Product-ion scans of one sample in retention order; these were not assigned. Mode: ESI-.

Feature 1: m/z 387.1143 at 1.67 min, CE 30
HIGH, over 30%: 118.9432

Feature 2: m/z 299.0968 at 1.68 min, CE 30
HIGH, over 30%: 126.9043, 137.0231

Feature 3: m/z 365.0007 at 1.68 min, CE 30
HIGH, over 30%: 109.0299, 120.9967, 153.0188, 210.9925
MID, 5 to 30%: 108.0215, 150.9692

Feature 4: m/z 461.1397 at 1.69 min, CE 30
HIGH, over 30%: 137.0259

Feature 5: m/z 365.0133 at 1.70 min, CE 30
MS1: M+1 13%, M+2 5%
HIGH, over 30%: 108.0207, 109.0294, 119.0505, 120.9964, 153.0184, 210.9916

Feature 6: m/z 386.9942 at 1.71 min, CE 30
HIGH, over 30%: 118.9423, 161.0247

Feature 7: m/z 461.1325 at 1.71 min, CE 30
HIGH, over 30%: 167.0359

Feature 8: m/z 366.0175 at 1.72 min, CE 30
HIGH, over 30%: 154.0200

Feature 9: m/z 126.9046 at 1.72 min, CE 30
HIGH, over 30%: 126.9040
MID, 5 to 30%: 111.6139

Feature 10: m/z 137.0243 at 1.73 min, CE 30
HIGH, over 30%: 108.0211

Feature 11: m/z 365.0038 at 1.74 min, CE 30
HIGH, over 30%: 108.0226, 109.0299, 119.0487, 120.9957, 153.0183, 210.9912

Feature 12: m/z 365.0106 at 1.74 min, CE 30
HIGH, over 30%: 108.0208, 109.0287, 119.0493, 120.9964, 153.0202, 210.9912

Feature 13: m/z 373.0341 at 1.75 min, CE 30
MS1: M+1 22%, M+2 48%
HIGH, over 30%: 149.0589
MID, 5 to 30%: 251.0821

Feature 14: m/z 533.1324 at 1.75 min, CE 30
HIGH, over 30%: 191.0560

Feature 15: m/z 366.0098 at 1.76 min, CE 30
HIGH, over 30%: 120.9949, 153.0200

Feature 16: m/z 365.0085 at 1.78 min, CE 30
HIGH, over 30%: 108.0212, 109.0291, 119.0512, 120.9957, 153.0188, 210.9914

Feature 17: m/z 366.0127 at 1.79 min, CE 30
HIGH, over 30%: 120.9954

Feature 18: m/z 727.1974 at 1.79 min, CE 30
HIGH, over 30%: 145.0518

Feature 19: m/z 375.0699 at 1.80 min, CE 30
HIGH, over 30%: 201.0168

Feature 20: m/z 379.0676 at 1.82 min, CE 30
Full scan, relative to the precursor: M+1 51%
HIGH, over 30%: 173.0468

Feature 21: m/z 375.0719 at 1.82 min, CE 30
HIGH, over 30%: 157.0258, 201.0155

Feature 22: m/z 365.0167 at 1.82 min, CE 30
HIGH, over 30%: 109.0282, 119.0502, 120.9955, 153.0177

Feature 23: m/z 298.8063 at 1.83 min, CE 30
HIGH, over 30%: 126.9048

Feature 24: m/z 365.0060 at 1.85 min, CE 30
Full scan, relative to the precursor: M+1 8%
HIGH, over 30%: 109.0310, 119.0495, 120.9957, 153.0195, 210.9897

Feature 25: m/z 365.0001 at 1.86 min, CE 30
HIGH, over 30%: 119.0484, 153.0186, 258.9010, 303.2997

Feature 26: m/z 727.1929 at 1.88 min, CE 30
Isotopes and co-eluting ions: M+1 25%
HIGH, over 30%: 175.0225, 175.5320

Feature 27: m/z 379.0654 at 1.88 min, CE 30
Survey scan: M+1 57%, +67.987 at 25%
HIGH, over 30%: 173.0465

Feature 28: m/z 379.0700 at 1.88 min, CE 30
HIGH, over 30%: 173.0453

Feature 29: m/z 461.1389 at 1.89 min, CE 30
HIGH, over 30%: 137.0249

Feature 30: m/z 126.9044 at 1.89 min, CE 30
HIGH, over 30%: 126.9038

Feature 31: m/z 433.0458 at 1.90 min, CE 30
HIGH, over 30%: 215.0084

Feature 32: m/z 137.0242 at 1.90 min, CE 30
HIGH, over 30%: 121.8295

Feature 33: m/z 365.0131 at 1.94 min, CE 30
HIGH, over 30%: 120.9950

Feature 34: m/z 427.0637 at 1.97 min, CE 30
HIGH, over 30%: 161.0578, 179.0334, 255.0425

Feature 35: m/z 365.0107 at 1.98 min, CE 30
HIGH, over 30%: 109.0283

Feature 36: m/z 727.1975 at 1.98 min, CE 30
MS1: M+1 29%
HIGH, over 30%: 175.0249, 199.0246

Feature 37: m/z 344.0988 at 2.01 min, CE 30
HIGH, over 30%: 136.0421

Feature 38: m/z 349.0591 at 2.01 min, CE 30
HIGH, over 30%: 349.0616

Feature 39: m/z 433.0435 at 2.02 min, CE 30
HIGH, over 30%: 258.9897

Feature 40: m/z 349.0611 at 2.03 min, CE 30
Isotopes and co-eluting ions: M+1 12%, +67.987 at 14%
HIGH, over 30%: 349.0576

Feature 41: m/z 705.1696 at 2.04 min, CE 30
HIGH, over 30%: 229.0104, 513.1045

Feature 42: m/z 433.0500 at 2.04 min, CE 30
HIGH, over 30%: 258.9907, 415.0353

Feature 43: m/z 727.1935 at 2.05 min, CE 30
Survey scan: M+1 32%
HIGH, over 30%: 580.5320

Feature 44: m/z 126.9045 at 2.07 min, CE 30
HIGH, over 30%: 126.9045

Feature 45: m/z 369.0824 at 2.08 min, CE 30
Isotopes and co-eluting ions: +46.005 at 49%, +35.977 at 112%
HIGH, over 30%: 207.0493

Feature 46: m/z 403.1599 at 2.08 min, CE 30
HIGH, over 30%: 335.7693

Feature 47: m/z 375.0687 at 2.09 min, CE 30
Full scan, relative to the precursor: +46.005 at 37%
HIGH, over 30%: 177.0195

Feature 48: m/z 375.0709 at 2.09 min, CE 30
HIGH, over 30%: 177.0202

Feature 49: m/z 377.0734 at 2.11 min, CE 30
HIGH, over 30%: 135.0450, 161.0251, 177.0209

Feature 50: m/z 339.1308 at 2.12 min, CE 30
HIGH, over 30%: 177.0194
MID, 5 to 30%: 133.0293
LOW, up to 5%: 197.1063

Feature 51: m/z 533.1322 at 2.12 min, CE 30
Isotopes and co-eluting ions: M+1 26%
HIGH, over 30%: 191.0550

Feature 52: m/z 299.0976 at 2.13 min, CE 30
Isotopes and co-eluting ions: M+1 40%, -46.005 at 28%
HIGH, over 30%: 126.9055

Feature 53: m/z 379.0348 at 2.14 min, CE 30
HIGH, over 30%: 173.8863

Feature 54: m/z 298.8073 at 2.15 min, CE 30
HIGH, over 30%: 126.9043

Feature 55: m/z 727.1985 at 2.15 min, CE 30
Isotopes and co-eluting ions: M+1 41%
HIGH, over 30%: 699.2238

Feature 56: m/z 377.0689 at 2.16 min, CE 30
HIGH, over 30%: 135.0456

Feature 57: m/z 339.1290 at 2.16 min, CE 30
HIGH, over 30%: 177.0197
MID, 5 to 30%: 105.0329, 133.0287

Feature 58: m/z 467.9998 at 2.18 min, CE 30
HIGH, over 30%: 234.9734

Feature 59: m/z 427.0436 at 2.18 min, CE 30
HIGH, over 30%: 201.0153

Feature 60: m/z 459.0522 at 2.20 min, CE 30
HIGH, over 30%: 391.0704

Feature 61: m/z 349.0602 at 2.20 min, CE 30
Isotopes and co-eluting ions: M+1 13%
HIGH, over 30%: 349.0636

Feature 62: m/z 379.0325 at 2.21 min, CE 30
HIGH, over 30%: 135.0450, 241.0018

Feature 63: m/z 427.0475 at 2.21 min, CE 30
HIGH, over 30%: 179.0345, 207.0542, 279.1113, 391.0672

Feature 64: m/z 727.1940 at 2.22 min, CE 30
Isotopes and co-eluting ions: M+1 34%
HIGH, over 30%: 175.0234

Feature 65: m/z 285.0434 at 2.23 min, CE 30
HIGH, over 30%: 119.0495

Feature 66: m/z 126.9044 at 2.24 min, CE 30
HIGH, over 30%: 126.9053

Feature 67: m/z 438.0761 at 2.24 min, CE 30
HIGH, over 30%: 392.0649

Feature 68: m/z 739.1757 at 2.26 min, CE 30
HIGH, over 30%: 207.0509

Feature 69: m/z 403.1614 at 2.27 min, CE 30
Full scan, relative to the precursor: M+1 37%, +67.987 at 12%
HIGH, over 30%: 316.7950

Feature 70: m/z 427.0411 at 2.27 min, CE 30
HIGH, over 30%: 135.0451, 179.0345, 207.0531, 269.9210, 391.0647

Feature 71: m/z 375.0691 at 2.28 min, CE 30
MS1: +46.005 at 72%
HIGH, over 30%: 177.0190

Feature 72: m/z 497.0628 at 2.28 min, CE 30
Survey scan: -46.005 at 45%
HIGH, over 30%: 183.7056

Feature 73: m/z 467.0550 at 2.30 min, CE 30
HIGH, over 30%: 207.0502

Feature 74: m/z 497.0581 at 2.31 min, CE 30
HIGH, over 30%: 343.0348, 497.0584
MID, 5 to 30%: 189.9076

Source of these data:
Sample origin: Ipomoea batatas
Mass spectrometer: Shimadzu LCMS-9030
Study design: Leaf metabolite profiles of four sweet potato cultivars grown in a randomized block trial in South Africa were compared by untargeted LC-MS. The aim was to find biochemical differences between cultivars.
This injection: material: leaves; extract: 80% methanol; method: reversed-phase C18, negative mode, Shimadzu LCMS-9030 qTOF; strain: Atacama
Data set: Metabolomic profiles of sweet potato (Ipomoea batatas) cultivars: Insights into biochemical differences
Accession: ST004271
